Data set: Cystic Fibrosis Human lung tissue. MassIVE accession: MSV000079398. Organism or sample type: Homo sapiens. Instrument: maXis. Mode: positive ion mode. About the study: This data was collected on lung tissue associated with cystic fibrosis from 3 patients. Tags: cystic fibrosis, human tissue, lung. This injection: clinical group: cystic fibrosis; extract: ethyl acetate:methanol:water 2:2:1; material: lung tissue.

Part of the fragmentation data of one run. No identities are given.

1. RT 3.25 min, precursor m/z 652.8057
129.102 : 19; 130.105 : 8; 147.115 : 8; 209.090 : 7; 226.116 : 10;
227.116 : 6; 240.141 : 6; 244.129 : 13; 319.116 : 6; 332.128 : 11;
344.126 : 11; 389.256 : 9; 415.162 : 5; 447.159 : 9; 518.280 : 7;
544.205 : 15; 545.216 : 12; 650.331 : 7; 652.805 : 100

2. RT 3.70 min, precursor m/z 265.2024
100.075 : 4; 110.094 : 2; 112.109 : 4; 121.105 : 3; 126.090 : 4;
131.084 : 2; 140.106 : 2; 157.100 : 3; 159.119 : 3; 161.133 : 2;
171.115 : 3; 187.144 : 1; 189.163 : 2; 198.154 : 16; 199.151 : 2;
205.167 : 2; 206.168 : 6; 207.161 : 3; 213.159 : 2; 214.166 : 3;
235.174 : 11; 236.172 : 2; 244.178 : 43; 245.182 : 3; 256.202 : 4;
265.202 : 100

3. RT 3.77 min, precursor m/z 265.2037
100.076 : 1; 105.069 : 1; 107.085 : 1; 110.095 : 1; 112.112 : 1;
119.087 : 1; 126.092 : 1; 140.107 : 1; 145.101 : 1; 159.117 : 1;
161.132 : 1; 171.116 : 1; 198.155 : 12; 205.162 : 1; 206.170 : 4;
207.160 : 4; 214.169 : 3; 215.176 : 1; 235.174 : 10; 244.179 : 42;
245.181 : 3; 256.198 : 2; 265.203 : 100

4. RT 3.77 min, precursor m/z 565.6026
102.056 : 3; 104.057 : 4; 129.102 : 22; 130.047 : 2; 130.086 : 3;
130.105 : 3; 147.111 : 6; 184.110 : 2; 185.091 : 2; 201.089 : 2;
203.082 : 2; 209.090 : 2; 213.086 : 7; 215.136 : 3; 226.118 : 5;
227.116 : 3; 240.132 : 10; 243.137 : 3; 244.127 : 4; 258.142 : 3;
259.154 : 2; 262.138 : 6; 276.169 : 2; 316.138 : 2; 344.123 : 5;
373.171 : 2; 387.192 : 2; 391.196 : 3; 405.213 : 3; 409.206 : 5;
415.162 : 3; 472.232 : 2; 537.301 : 3; 544.201 : 2; 560.258 : 2;
565.603 : 100

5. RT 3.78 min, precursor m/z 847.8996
129.103 : 42; 226.117 : 17; 227.122 : 4; 244.128 : 25; 245.132 : 5;
262.134 : 9; 263.146 : 6; 355.159 : 5; 373.171 : 11; 391.204 : 5;
409.198 : 13; 410.213 : 8; 537.306 : 8; 661.831 : 7; 662.307 : 7;
666.343 : 6; 725.862 : 10; 726.358 : 6; 774.844 : 7; 775.358 : 10;
779.422 : 7; 786.343 : 6; 847.901 : 100

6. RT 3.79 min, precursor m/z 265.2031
100.077 : 1; 105.071 : 2; 107.085 : 1; 110.096 : 2; 112.113 : 1;
126.091 : 2; 131.084 : 1; 133.101 : 1; 135.112 : 1; 145.100 : 1;
147.117 : 1; 157.100 : 1; 159.114 : 1; 161.131 : 1; 162.127 : 1;
169.099 : 1; 171.115 : 1; 173.129 : 1; 187.147 : 1; 198.154 : 15;
199.154 : 1; 205.103 : 1; 205.165 : 3; 206.171 : 5; 207.161 : 6;
213.160 : 1; 214.168 : 2; 215.178 : 2; 230.183 : 1; 235.173 : 13;
244.179 : 34; 245.181 : 2; 253.193 : 1; 256.197 : 4; 265.203 : 100

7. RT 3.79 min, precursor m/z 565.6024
102.055 : 4; 120.080 : 3; 129.102 : 18; 130.085 : 4; 130.106 : 2;
147.110 : 4; 173.087 : 2; 181.096 : 2; 186.097 : 3; 199.108 : 2;
201.086 : 3; 209.092 : 2; 213.084 : 10; 215.137 : 2; 219.079 : 2;
226.116 : 6; 231.148 : 3; 235.104 : 3; 240.131 : 9; 243.129 : 3;
244.127 : 3; 258.149 : 2; 262.136 : 5; 344.127 : 5; 355.160 : 4;
391.200 : 2; 405.213 : 2; 406.215 : 2; 409.206 : 7; 537.298 : 2;
538.306 : 2; 544.201 : 2; 555.247 : 3; 556.282 : 2; 562.273 : 2;
565.602 : 100

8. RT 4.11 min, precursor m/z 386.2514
116.069 : 8; 116.105 : 7; 158.115 : 12; 386.253 : 100

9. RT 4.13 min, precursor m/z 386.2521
116.105 : 7; 158.117 : 7; 386.252 : 100

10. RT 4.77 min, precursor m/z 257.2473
152.062 : 23; 153.064 : 7; 165.072 : 17; 166.076 : 5; 167.085 : 100;
168.090 : 8; 239.148 : 5

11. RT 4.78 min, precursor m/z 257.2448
152.062 : 18; 153.065 : 4; 165.068 : 14; 166.076 : 10; 167.085 : 100;
168.089 : 21; 257.244 : 3

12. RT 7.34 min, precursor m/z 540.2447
124.999 : 9; 184.073 : 100; 484.263 : 5; 526.328 : 8

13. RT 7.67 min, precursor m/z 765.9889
104.106 : 19; 146.982 : 5; 184.074 : 18; 313.272 : 4; 459.246 : 34;
460.253 : 9; 461.260 : 5; 496.343 : 4; 518.320 : 100; 519.320 : 22;
520.323 : 5; 762.979 : 4; 763.481 : 7

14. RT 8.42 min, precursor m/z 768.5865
146.979 : 5; 184.072 : 100; 185.076 : 16; 563.499 : 5; 627.547 : 7;
628.532 : 5; 766.574 : 8; 768.579 : 45

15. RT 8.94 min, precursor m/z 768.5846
124.997 : 4; 146.980 : 4; 184.073 : 100; 185.075 : 14; 341.303 : 4;
482.366 : 4; 563.489 : 4; 564.532 : 4; 627.528 : 7; 628.536 : 4;
766.573 : 5; 768.587 : 44

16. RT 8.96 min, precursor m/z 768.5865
146.980 : 4; 184.074 : 100; 185.077 : 5; 341.298 : 3; 627.530 : 5;
765.574 : 3; 766.565 : 7; 768.586 : 40

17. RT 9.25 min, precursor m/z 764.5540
146.980 : 11; 184.073 : 100; 185.078 : 9; 563.495 : 6; 760.564 : 9;
761.589 : 7; 762.500 : 8; 762.579 : 9

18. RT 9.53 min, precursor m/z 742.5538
125.000 : 6; 146.981 : 10; 164.008 : 4; 184.072 : 100; 185.077 : 4;
247.237 : 4; 538.493 : 3; 578.509 : 5; 603.531 : 10; 604.539 : 3;
739.540 : 3; 740.524 : 7; 742.548 : 26

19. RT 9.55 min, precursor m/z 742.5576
124.999 : 5; 146.982 : 11; 184.073 : 100; 185.077 : 5; 537.485 : 8;
603.536 : 10; 604.537 : 5; 683.457 : 6; 739.557 : 5; 740.514 : 6;
742.562 : 50

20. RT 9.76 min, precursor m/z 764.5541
125.002 : 5; 146.980 : 6; 184.073 : 100; 185.078 : 4; 279.263 : 4;
341.304 : 3; 441.241 : 4; 577.516 : 4; 578.528 : 3; 760.578 : 4;
761.581 : 6; 762.508 : 4; 762.598 : 3; 764.547 : 8

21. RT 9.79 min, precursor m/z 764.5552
125.000 : 5; 146.980 : 15; 164.005 : 3; 184.072 : 100; 185.079 : 3;
279.270 : 3; 563.498 : 5; 627.530 : 3; 707.496 : 2; 742.540 : 3;
760.576 : 3; 761.576 : 4; 762.594 : 6; 764.550 : 18

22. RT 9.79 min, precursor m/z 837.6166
124.998 : 6; 146.981 : 18; 184.072 : 100; 185.078 : 5; 651.519 : 6;
652.606 : 16; 653.546 : 5; 653.606 : 11; 654.600 : 5; 776.573 : 7;
776.618 : 6; 833.581 : 12; 834.581 : 7; 835.663 : 18; 837.612 : 20

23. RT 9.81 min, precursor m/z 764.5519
124.998 : 9; 146.981 : 16; 184.072 : 100; 185.076 : 9; 186.074 : 6;
279.264 : 3; 341.305 : 4; 563.495 : 4; 577.518 : 7; 578.510 : 4;
585.485 : 7; 627.523 : 3; 705.485 : 7; 742.534 : 4; 760.565 : 9;
761.588 : 3; 762.510 : 7; 764.554 : 19

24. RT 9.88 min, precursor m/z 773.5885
104.106 : 3; 125.000 : 5; 135.118 : 2; 146.980 : 4; 184.073 : 100;
185.075 : 12; 186.078 : 4; 628.551 : 2; 769.586 : 16; 770.575 : 9;
771.585 : 4; 773.586 : 23

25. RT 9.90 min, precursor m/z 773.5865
98.983 : 2; 125.001 : 3; 146.980 : 2; 184.073 : 100; 185.075 : 10;
186.074 : 3; 769.588 : 11; 770.579 : 7; 771.600 : 2; 773.587 : 16

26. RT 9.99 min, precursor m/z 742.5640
95.085 : 2; 121.107 : 3; 124.999 : 4; 146.983 : 6; 149.134 : 4;
184.073 : 100; 185.074 : 4; 186.077 : 2; 247.240 : 2; 265.252 : 3;
308.299 : 4; 339.284 : 3; 603.534 : 18; 604.537 : 10; 682.485 : 2;
740.550 : 11; 742.568 : 21

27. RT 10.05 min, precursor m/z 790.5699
125.000 : 4; 133.097 : 4; 146.981 : 12; 184.073 : 100; 185.075 : 9;
279.267 : 2; 352.294 : 2; 585.513 : 2; 603.532 : 11; 604.537 : 5;
605.547 : 5; 607.492 : 3; 611.499 : 4; 627.540 : 2; 731.494 : 4;
768.547 : 2; 786.570 : 2; 787.599 : 3; 787.667 : 4; 788.533 : 6;
788.617 : 11; 790.572 : 23

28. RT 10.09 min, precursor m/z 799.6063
125.000 : 12; 146.981 : 13; 184.074 : 100; 185.074 : 18; 186.081 : 6;
780.545 : 5; 795.605 : 19; 796.604 : 15; 797.613 : 6

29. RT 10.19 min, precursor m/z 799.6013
146.983 : 6; 184.072 : 100; 185.076 : 12; 186.076 : 6; 795.606 : 21;
796.528 : 5; 796.601 : 23; 797.599 : 11; 799.605 : 12

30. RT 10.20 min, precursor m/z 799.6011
146.982 : 9; 184.072 : 100; 185.076 : 14; 186.079 : 6; 794.569 : 5;
795.590 : 22; 796.599 : 20; 797.600 : 14; 799.608 : 11
